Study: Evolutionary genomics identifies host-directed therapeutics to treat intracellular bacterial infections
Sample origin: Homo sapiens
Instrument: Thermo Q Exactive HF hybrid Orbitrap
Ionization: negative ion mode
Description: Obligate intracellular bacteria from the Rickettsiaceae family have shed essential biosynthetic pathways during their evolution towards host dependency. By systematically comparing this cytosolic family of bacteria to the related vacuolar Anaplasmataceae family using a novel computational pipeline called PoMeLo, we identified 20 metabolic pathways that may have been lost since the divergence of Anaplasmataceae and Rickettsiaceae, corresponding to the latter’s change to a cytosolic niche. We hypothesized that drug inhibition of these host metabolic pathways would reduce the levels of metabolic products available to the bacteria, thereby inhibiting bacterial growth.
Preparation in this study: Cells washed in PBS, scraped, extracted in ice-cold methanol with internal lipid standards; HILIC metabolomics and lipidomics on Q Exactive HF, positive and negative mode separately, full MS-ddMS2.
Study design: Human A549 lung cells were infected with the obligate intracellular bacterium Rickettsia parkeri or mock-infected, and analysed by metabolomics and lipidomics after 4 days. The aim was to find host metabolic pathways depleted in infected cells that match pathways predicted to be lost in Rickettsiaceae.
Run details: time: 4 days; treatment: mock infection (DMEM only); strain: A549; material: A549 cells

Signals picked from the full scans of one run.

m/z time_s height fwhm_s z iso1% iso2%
91.004 61 9.1e6 1 - - -
189.932 61 2.3e6 1 - - -
116.929 61 2.6e6 1 - - -
96.970 61 2.1e6 1 - - -
136.863 62 5.0e6 1 - - -
170.871 62 2.5e6 1 - - -
180.900 62 1.6e6 4 - - -
172.868 62 1.6e6 1 - - -
112.986 62 1.8e7 1 - - -
134.865 62 1.4e7 1 - - -
231.932 62 1.3e7 3 - - -
132.868 62 1.3e7 1 - - -
102.957 62 2.9e6 1 - - -
134.047 62 2.7e6 1 1 5 -
299.919 62 2.4e6 1 1 11 -
187.942 62 1.7e6 2 - - -
362.876 62 1.6e6 3 1 25 8
168.989 63 9.5e6 1 1 3 1
212.979 63 5.5e6 1 1 4 -
135.971 63 1.6e6 2 - - -
138.020 63 1.1e7 1 1 7 -
293.179 63 3.6e6 2 1 15 4
91.004 64 1.0e7 4 - - -
162.839 64 1.1e7 4 1 2 -
183.005 64 3.3e6 2 1 8 -
149.077 64 2.3e6 2 1 9 -
309.174 65 3.2e6 2 1 14 -
165.979 65 2.1e6 2 1 6 9
265.148 65 2.0e7 2 1 13 4
84.991 65 1.6e6 2 - - -
183.848 66 6.9e6 3 - - -
206.855 66 5.4e6 2 - - -
178.880 66 5.4e6 3 1 1 41
185.845 66 4.4e6 3 - - -
121.029 66 2.7e6 3 1 7 -
229.861 66 2.7e6 1 - - -
241.824 66 2.5e6 2 - - -
220.814 66 2.1e6 2 - - -
208.851 66 2.0e6 2 - - -
218.817 66 1.9e6 2 - - -
264.830 66 1.6e6 1 - - -
243.820 66 1.6e6 2 - - -
465.305 66 1.4e7 2 1 29 3
293.176 66 4.9e6 2 1 18 -
91.004 67 1.1e7 7 - - -
150.002 67 3.3e6 2 1 7 5
162.982 67 4.1e6 2 1 3 -
118.992 67 2.2e6 2 - - -
162.839 68 6.5e6 2 - - -
339.265 68 4.9e6 2 1 20 3
353.200 68 1.3e6 2 1 18 -
297.243 68 2.0e6 3 1 19 -
271.228 69 1.3e7 2 1 17 2
221.082 70 1.7e6 2 1 11 -
112.986 70 8.0e6 6 - - -
91.004 71 1.0e7 5 - - -
239.129 73 2.5e6 2 1 13 -
173.118 74 1.3e6 3 1 10 -
162.839 74 7.1e6 6 - - -
160.842 75 7.6e6 11 - - -
164.836 75 2.2e6 11 - - -
243.160 75 1.4e6 2 1 16 -
255.822 75 1.3e6 11 - - -
339.200 75 7.0e6 4 1 20 4
171.066 76 2.7e6 2 1 8 -
325.184 76 1.7e7 4 1 20 4
252.778 76 3.5e6 2 - - -
227.093 76 2.3e6 2 1 10 -
254.775 76 2.1e6 2 - - -
316.739 76 2.1e6 2 - - -
144.992 76 2.0e6 2 - - -
89.024 77 1.4e6 30 1 5 13
311.169 77 2.7e7 2 1 18 4
213.964 77 3.1e6 2 - - -
68.996 78 1.4e7 1 - - -
91.004 78 1.1e7 5 - - -
113.007 78 9.6e6 2 - - -
289.184 78 1.5e6 2 - - -
384.935 79 4.9e6 2 1 7 -
242.176 79 3.7e6 2 - - -
215.129 79 1.6e6 2 - - -
226.978 79 8.2e7 2 1 5 1
248.960 79 5.4e7 2 1 5 1
394.890 79 2.4e7 2 1 8 6
530.865 79 5.6e6 2 - - -
316.874 79 2.6e6 3 - - -
154.974 79 2.4e6 2 - - -
180.973 79 1.8e6 3 - - -
392.895 79 1.4e6 2 - - -
112.985 80 1.3e9 3 1 2 -
68.996 80 1.1e8 2 1 1 -
297.153 80 1.2e7 3 1 17 4
299.919 80 2.5e6 4 1 15 -
238.858 80 1.6e6 4 - - -
137.024 81 5.3e6 2 - - -
131.071 81 1.4e6 3 - - -
157.051 81 3.7e6 2 1 7 -
236.096 81 2.9e6 2 - - -
201.113 81 2.6e6 2 - - -
152.986 82 1.6e6 2 - - -
321.128 82 1.5e6 2 1 18 -
143.035 82 1.4e6 2 - - -
187.098 82 4.7e7 2 1 10 -
197.808 82 7.5e6 3 - - -
195.811 82 5.9e6 3 - - -
199.805 82 3.4e6 3 - - -
351.218 82 2.3e6 2 1 24 -
209.079 82 1.5e6 2 - - -
173.082 83 1.4e7 2 1 9 -
129.019 83 5.1e6 2 1 5 -
207.012 83 3.3e6 2 1 11 -
186.114 83 2.6e6 2 1 10 16
261.134 83 2.4e6 2 1 9 -
159.066 83 1.6e6 2 1 8 -
189.113 83 1.6e6 2 1 10 -
171.012 84 7.0e6 2 1 8 4
236.078 84 1.9e6 2 1 8 8
148.071 85 3.7e6 2 1 9 -
61.988 86 1.7e6 2 - - -
117.056 86 1.5e6 2 - - -
134.865 86 2.3e6 2 - - -
132.868 87 3.1e6 3 - - -
82.954 87 2.2e6 2 - - -
61.988 88 2.5e6 2 - - -
91.004 88 1.0e7 5 - - -
91.004 90 1.1e7 4 - - -
117.056 90 8.4e6 6 1 5 1
61.988 90 1.5e6 5 - - -
160.842 91 5.4e6 16 - - -
162.839 91 5.1e6 6 1 2 -
164.836 92 1.6e6 16 1 2 10
91.004 94 1.1e7 3 - - -
71.014 94 1.8e6 2 1 3 -
257.819 95 2.0e6 14 - - -
255.822 95 2.0e6 15 - - -
112.986 97 6.5e6 2 - - -
165.019 99 4.9e6 5 1 8 1
137.036 99 2.3e6 5 1 7 -
162.839 100 3.9e6 5 - - -
137.036 100 2.5e6 8 1 7 -
159.066 101 3.9e6 3 1 7 -
112.986 102 6.5e6 10 - - -
82.954 102 2.8e6 8 - - -
129.056 102 1.4e6 8 - - -
61.988 102 1.6e6 2 - - -
91.004 103 1.0e7 2 - - -
231.081 103 5.2e6 7 1 9 4
103.040 103 2.2e6 3 1 3 -
91.004 104 1.1e7 2 - - -
61.988 105 1.0e7 3 - - -
187.861 106 4.1e6 5 1 2 63
61.988 106 1.6e7 2 - - -
61.988 107 2.3e7 2 - - -
146.966 107 5.5e6 3 - - -
61.988 108 3.7e7 2 - - -
61.988 109 5.9e7 2 - - -
146.966 109 9.0e6 2 - - -
91.004 109 1.2e7 24 - - -
124.984 109 2.0e6 3 - - -
146.966 110 9.7e6 5 - - -
241.899 111 3.4e7 29 - - -
214.880 111 1.3e7 26 1 2 31
243.899 111 8.6e6 28 - - -
245.895 111 3.1e6 28 - - -
248.922 111 2.0e6 32 - - -
61.988 111 7.9e7 2 - - -
195.906 112 2.4e6 29 - - -
239.904 112 2.1e6 29 - - -
61.988 112 7.6e7 2 - - -
61.988 114 7.2e7 3 - - -
124.984 114 3.5e6 5 - - -
61.988 115 6.8e7 3 - - -
124.984 115 3.3e6 4 - - -
146.966 117 8.6e6 4 - - -
61.988 118 6.6e7 2 - - -
61.988 120 6.3e7 2 - - -
146.966 120 9.9e6 3 - - -
61.988 120 5.7e7 1 - - -
146.966 122 1.1e7 4 - - -
145.051 122 4.2e6 4 1 6 -
61.997 122 1.6e6 3 - - -
111.020 125 2.8e6 7 - - -
61.988 126 7.4e7 4 - - -
146.966 126 1.0e7 2 - - -
146.966 127 1.0e7 2 - - -
61.988 128 7.8e7 2 - - -
91.004 130 1.1e7 3 - - -
249.849 130 2.3e6 19 1 3 63
146.966 130 1.1e7 2 - - -
222.830 130 3.2e6 21 - - -
224.827 130 3.0e6 22 - - -
61.988 131 8.9e7 6 1 0 1
61.988 132 7.5e7 1 - - -
146.966 133 1.0e7 3 - - -
61.988 135 7.0e7 2 - - -
146.966 135 9.7e6 5 - - -
294.077 135 4.2e6 15 1 10 5
89.024 135 1.5e6 5 1 5 -
61.988 135 8.5e7 5 - - -
197.808 139 6.1e6 39 - - -
187.861 139 2.7e6 7 - - -
199.805 139 2.7e6 39 - - -
61.988 140 1.6e7 2 - - -
195.811 140 4.8e6 23 - - -
189.858 140 1.8e6 8 1 2 15
61.988 143 6.6e6 4 - - -
111.020 145 3.4e6 6 - - -
61.988 146 2.8e6 2 - - -
231.081 147 5.2e6 20 1 9 -
111.020 147 3.0e6 5 1 5 -
91.004 149 1.1e7 3 - - -
91.004 156 8.4e6 2 - - -
135.011 158 1.3e6 8 - - -
131.035 159 3.4e6 5 - - -
105.017 159 2.2e6 4 - - -
61.988 160 2.5e6 6 - - -
131.035 162 5.5e6 3 - - -
174.059 164 8.1e6 33 - - -
160.842 164 2.2e6 36 1 3 -
91.004 167 1.2e7 18 - - -
162.839 167 2.1e6 37 - - -
104.021 171 1.5e6 2 - - -
105.017 171 3.3e6 28 - - -
115.921 172 1.5e6 37 - - -
104.021 175 1.6e6 4 - - -
183.082 175 5.9e7 17 1 10 -
205.014 175 3.7e6 30 - - -
204.018 175 2.7e6 30 - - -
367.172 175 1.8e6 11 - - -
139.092 175 1.4e6 15 1 10 -
227.089 177 1.3e6 12 - - -
104.021 177 1.5e6 2 - - -
61.988 179 2.2e6 3 - - -
104.021 179 1.6e6 7 - - -
135.011 179 1.4e6 33 - - -
133.992 179 1.7e6 20 1 3 4
91.004 180 1.2e7 8 - - -
61.988 180 2.1e6 2 - - -
190.054 183 1.5e6 10 - - -
91.004 183 1.1e7 5 - - -
61.988 183 2.3e6 6 - - -
174.023 184 2.4e6 18 1 8 5
105.017 187 2.0e6 2 - - -
91.004 192 1.1e7 2 - - -
112.986 192 5.3e6 7 - - -
61.988 192 2.0e6 7 - - -
91.004 196 1.0e7 2 - - -
91.004 198 1.1e7 5 - - -
112.986 198 5.1e6 5 - - -
218.103 199 1.7e7 9 1 9 1
254.080 199 1.9e6 8 - - -
115.921 199 1.4e6 21 - - -
61.988 200 1.8e6 6 - - -
89.024 201 3.7e6 3 - - -
89.024 205 1.2e8 2 - - -
91.004 205 1.2e7 10 - - -
115.021 205 6.0e6 3 - - -
89.024 207 3.2e8 3 1 4 1
112.986 207 5.2e6 7 - - -
243.968 207 3.5e6 18 - - -
187.042 207 3.5e7 11 1 7 1
186.046 207 9.2e6 11 1 6 26
115.021 207 6.6e6 3 1 4 -
201.038 207 2.5e6 17 - - -
161.026 207 2.2e6 13 - - -
114.024 207 1.6e6 18 - - -
89.009 209 6.4e6 4 1 4 -
179.056 210 1.5e6 9 - - -
89.024 210 3.2e8 5 - - -
115.021 210 5.9e6 11 - - -
112.986 210 4.7e6 3 - - -
89.022 212 5.9e6 3 - - -
89.009 212 5.1e6 5 - - -
89.024 214 2.8e8 5 - - -
181.051 215 2.1e6 11 1 10 -
89.010 216 3.7e6 1 - - -
89.024 218 1.8e8 7 - - -
89.040 220 2.2e6 5 - - -
117.019 222 6.6e6 2 - - -
117.019 224 2.6e7 2 - - -
231.044 226 3.6e6 14 - - -
89.024 226 6.9e7 6 1 4 -
117.042 226 1.4e6 2 - - -
277.861 229 2.7e6 10 1 5 -
117.019 230 1.6e8 4 1 5 1
257.028 230 2.7e6 10 1 10 -
73.029 230 3.4e6 6 - - -
99.009 230 2.7e6 8 - - -
279.858 230 2.5e6 10 - - -
61.988 230 1.6e6 15 - - -
117.044 231 1.8e6 2 - - -
89.024 232 4.2e7 3 - - -
197.808 232 5.3e6 49 - - -
116.995 232 2.1e6 2 1 5 -
195.811 235 4.1e6 49 - - -
199.805 235 2.3e6 49 - - -
91.004 238 1.2e7 9 - - -
89.024 240 3.3e7 6 - - -
115.921 240 1.5e6 51 - - -
89.024 244 2.6e7 3 - - -
112.986 244 5.7e6 24 - - -
91.004 245 9.4e6 3 - - -
89.024 248 2.0e7 8 - - -
78.919 249 2.2e6 3 - - -
80.917 250 3.0e6 3 - - -
112.986 251 5.3e6 26 - - -
117.019 252 3.8e6 8 - - -
78.919 252 3.5e6 2 - - -
78.919 255 3.6e6 4 - - -
241.758 256 1.6e6 25 - - -
103.004 256 1.6e6 3 1 3 -
89.024 256 1.3e7 12 - - -
80.917 256 4.2e6 6 - - -
103.004 258 1.6e6 4 - - -
80.917 261 5.4e6 6 - - -
103.004 262 1.5e6 3 - - -
78.919 263 5.4e6 3 - - -
80.917 264 7.4e6 5 - - -
78.919 265 6.0e6 3 - - -
285.708 265 1.8e6 18 1 2 86
331.655 265 1.7e6 7 1 3 43
294.689 265 1.5e6 7 1 4 97
329.657 265 1.5e6 8 - - -
250.739 265 1.4e6 18 - - -
80.917 266 7.4e6 3 - - -
78.919 267 5.0e6 2 - - -
78.919 268 4.3e6 2 - - -
91.004 268 1.2e7 5 - - -
89.024 273 6.6e6 8 - - -
91.004 275 1.1e7 2 - - -
61.988 275 1.4e6 4 - - -
91.004 276 1.1e7 5 - - -
171.066 276 6.0e6 7 - - -
162.839 277 1.3e6 7 - - -
130.051 277 1.9e6 2 - - -
112.986 279 4.4e6 11 - - -
197.808 280 2.2e6 15 - - -
195.811 280 1.8e6 15 - - -
89.024 281 5.5e6 5 - - -
91.004 283 1.2e7 4 - - -
130.051 283 7.1e6 7 1 5 -
162.839 283 2.0e6 8 1 3 -
160.842 283 2.1e6 15 - - -
89.025 284 4.2e6 3 - - -
135.031 285 1.7e6 1 - - -
61.988 285 1.4e6 3 - - -
135.031 287 1.2e7 2 - - -
91.004 288 1.3e7 9 - - -
135.031 289 2.1e7 2 - - -
134.047 291 1.8e6 4 - - -
135.031 292 2.6e7 3 - - -
279.039 292 1.2e7 15 - - -
306.058 292 5.3e6 15 - - -
281.036 292 4.0e6 15 - - -
112.986 292 3.7e6 5 - - -
357.055 294 2.3e6 16 - - -
91.004 294 1.3e7 6 - - -
244.066 294 1.8e6 14 1 14 -
135.031 297 2.9e7 5 1 5 -
289.068 297 1.8e7 14 1 11 2
243.062 297 1.8e7 14 - - -
312.095 300 1.6e7 14 1 11 1
134.047 300 2.2e6 11 1 5 -
302.066 300 1.9e6 15 - - -
91.004 300 1.2e7 3 - - -
747.567 301 1.3e6 9 - - -
91.004 302 1.2e7 3 - - -
331.078 303 2.4e6 9 1 14 2
87.009 305 8.0e6 5 - - -
160.842 306 2.0e6 3 1 2 96
91.004 308 1.2e7 9 - - -
112.986 308 3.5e6 16 - - -
87.009 311 1.1e7 7 - - -
194.103 311 6.9e6 6 1 7 1
87.009 316 1.6e7 5 - - -
87.009 318 1.7e7 7 1 4 -
91.004 318 1.2e7 7 - - -
91.004 320 1.3e7 6 - - -
573.391 320 1.4e6 4 1 30 6
436.283 321 1.4e6 5 1 22 3
112.986 324 3.4e6 10 - - -
540.331 324 3.3e6 4 1 27 6
189.034 324 2.2e7 10 - - -
155.046 324 2.8e6 9 - - -
379.075 326 2.7e6 6 - - -
190.037 326 1.4e6 9 1 8 -
526.352 327 1.4e6 4 1 28 7
162.839 328 2.6e6 6 - - -
91.004 330 1.2e7 8 - - -
162.839 331 3.3e6 3 - - -
151.026 332 6.3e6 2 - - -
162.839 334 3.5e6 3 - - -
160.842 335 4.0e6 17 - - -
151.026 335 7.2e6 4 - - -
91.004 336 1.1e7 4 - - -
162.839 337 3.5e6 3 - - -
151.026 337 7.9e6 3 1 5 -
162.839 339 3.5e6 5 - - -
157.037 339 1.6e6 8 1 5 -
91.004 340 1.0e7 1 - - -
